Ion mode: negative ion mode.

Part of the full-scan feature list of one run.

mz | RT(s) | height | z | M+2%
143.899 | 1117 | 3.0e0 | - | -
206.971 | 1117 | 1.6e1 | - | -
190.877 | 1117 | 5.1e0 | - | -
229.018 | 1118 | 7.1e0 | - | -
263.872 | 1118 | 2.5e1 | - | -
159.895 | 1118 | 1.6e1 | - | -
160.895 | 1118 | 1.1e1 | - | -
178.975 | 1118 | 1.1e1 | - | -
134.866 | 1118 | 1.0e1 | - | -
387.791 | 1119 | 8.1e0 | - | -
156.896 | 1119 | 1.0e1 | - | -
194.905 | 1119 | 6.1e0 | - | -
132.871 | 1120 | 5.1e0 | - | -
501.724 | 1120 | 4.1e0 | - | -
134.991 | 1120 | 1.7e1 | - | -
105.937 | 1120 | 8.8e0 | - | -
217.866 | 1121 | 2.3e1 | - | -
183.015 | 1121 | 1.6e1 | - | -
118.990 | 1121 | 8.1e0 | - | -
278.852 | 1122 | 6.1e0 | - | -
118.950 | 1122 | 2.0e0 | - | -
562.714 | 1122 | 2.0e0 | - | -
206.973 | 1122 | 1.5e1 | - | -
117.934 | 1122 | 6.1e0 | - | -
218.874 | 1123 | 1.4e1 | - | -
379.771 | 1123 | 4.1e0 | - | -
102.950 | 1124 | 4.6e1 | - | -
263.866 | 1124 | 2.1e1 | - | -
518.718 | 1124 | 5.1e0 | - | -
196.882 | 1124 | 3.0e0 | - | -
135.903 | 1125 | 5.1e0 | - | -
494.768 | 1125 | 4.1e0 | - | -
182.950 | 1125 | 3.0e0 | - | -
248.871 | 1125 | 3.0e0 | - | -
104.952 | 1125 | 2.4e0 | - | -
101.941 | 1125 | 9.1e0 | - | -
674.587 | 1125 | 2.0e0 | - | -
136.912 | 1126 | 5.1e0 | - | -
147.888 | 1126 | 4.1e0 | - | -
132.867 | 1127 | 4.9e0 | - | -
217.862 | 1127 | 1.8e1 | - | -
219.875 | 1127 | 8.1e0 | - | -
101.950 | 1127 | 3.0e0 | - | -
116.926 | 1128 | 1.9e1 | - | -
129.932 | 1128 | 3.0e0 | - | -
569.675 | 1128 | 2.0e0 | - | -
252.829 | 1128 | 3.0e0 | - | -
427.777 | 1128 | 2.0e0 | - | -
467.787 | 1129 | 3.0e0 | - | -
568.699 | 1129 | 2.0e0 | - | -
206.980 | 1130 | 1.7e1 | - | -
105.934 | 1130 | 8.1e0 | - | -
657.640 | 1130 | 3.0e0 | - | -
438.696 | 1130 | 2.0e0 | - | -
128.926 | 1130 | 5.1e0 | - | -
176.841 | 1130 | 2.0e0 | - | -
146.938 | 1131 | 1.9e1 | - | -
183.017 | 1131 | 1.8e1 | - | -
262.856 | 1131 | 1.8e1 | - | -
162.895 | 1131 | 1.3e1 | - | -
100.934 | 1131 | 7.8e0 | - | -
100.957 | 1131 | 3.0e0 | - | -
336.862 | 1131 | 1.0e1 | - | -
164.891 | 1131 | 9.1e0 | - | -
172.867 | 1131 | 4.1e0 | - | -
207.839 | 1131 | 2.0e0 | - | -
146.942 | 1132 | 2.8e1 | - | -
158.893 | 1132 | 7.1e0 | - | -
163.926 | 1132 | 3.0e0 | - | -
161.899 | 1132 | 5.1e0 | - | -
130.887 | 1133 | 4.1e0 | - | -
145.930 | 1133 | 1.5e1 | - | -
132.861 | 1133 | 3.0e0 | - | -
206.926 | 1133 | 3.0e0 | - | -
152.897 | 1134 | 1.1e1 | - | -
178.980 | 1134 | 1.1e1 | - | -
154.900 | 1134 | 5.1e0 | - | -
136.861 | 1134 | 3.0e0 | - | -
424.787 | 1135 | 6.3e0 | - | -
150.899 | 1135 | 4.1e0 | - | -
274.867 | 1135 | 2.0e0 | - | -
183.014 | 1136 | 1.7e1 | - | -
190.879 | 1136 | 7.1e0 | - | -
118.995 | 1136 | 7.1e0 | - | -
525.729 | 1136 | 4.1e0 | - | -
265.826 | 1136 | 3.0e0 | - | -
352.850 | 1137 | 1.1e1 | - | -
164.895 | 1137 | 8.1e0 | - | -
144.894 | 1137 | 4.8e0 | - | -
138.022 | 1137 | 3.0e0 | - | -
145.928 | 1137 | 1.5e1 | - | -
350.829 | 1137 | 6.1e0 | - | -
234.909 | 1138 | 9.1e0 | - | -
158.896 | 1138 | 8.1e0 | - | -
342.791 | 1138 | 3.0e0 | - | -
174.948 | 1138 | 2.0e0 | - | -
206.976 | 1138 | 2.2e1 | - | -
173.872 | 1138 | 2.0e1 | - | -
219.874 | 1138 | 5.1e0 | - | -
262.857 | 1139 | 2.0e1 | - | -
